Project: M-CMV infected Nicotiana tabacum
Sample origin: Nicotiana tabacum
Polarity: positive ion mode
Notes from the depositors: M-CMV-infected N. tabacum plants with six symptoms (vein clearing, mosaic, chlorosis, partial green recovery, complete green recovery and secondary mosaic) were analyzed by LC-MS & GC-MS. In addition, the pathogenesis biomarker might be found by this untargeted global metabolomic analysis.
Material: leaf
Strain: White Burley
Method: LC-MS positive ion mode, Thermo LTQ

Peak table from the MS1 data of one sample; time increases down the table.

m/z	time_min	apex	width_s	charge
390.2	3.16	1.2e4	5	-
553.8	3.17	2.2e4	3	-
437.4	3.17	1.8e4	5	-
104.0	3.18	2.3e4	36	-
323.3	3.18	1.8e4	3	-
260.2	3.18	2.3e4	2	-
400.2	3.18	2.2e4	3	-
324.3	3.18	1.5e4	5	-
315.4	3.18	1.1e4	4	-
554.1	3.19	3.2e4	2	-
374.2	3.19	1.3e4	2	-
318.2	3.19	1.3e4	2	-
354.3	3.20	1.1e4	2	-
250.1	3.20	1.2e4	3	-
711.5	3.20	1.2e4	2	-
431.5	3.20	1.1e4	3	-
432.2	3.21	4.5e4	2	-
379.0	3.21	2.5e4	2	-
659.1	3.21	1.2e4	2	-
538.2	3.22	4.7e4	2	1
171.0	3.22	4.5e4	3	-
348.3	3.22	3.0e4	2	-
156.1	3.22	2.2e4	3	-
276.1	3.22	2.1e4	2	-
517.1	3.22	2.0e4	4	-
262.2	3.22	2.0e4	3	-
757.2	3.22	1.4e4	1	1
511.9	3.22	1.4e4	3	1
299.2	3.22	1.1e4	4	-
290.2	3.22	1.1e4	6	-
721.6	3.22	1.0e4	2	-
752.4	3.22	1.0e4	4	-
511.2	3.22	2.1e4	2	-
489.2	3.22	1.1e4	3	-
923.8	3.22	1.0e4	3	-
516.7	3.23	2.9e4	3	-
540.2	3.23	2.4e4	2	1
298.1	3.23	2.3e4	2	-
484.2	3.23	1.3e4	2	1
496.4	3.23	1.1e4	5	-
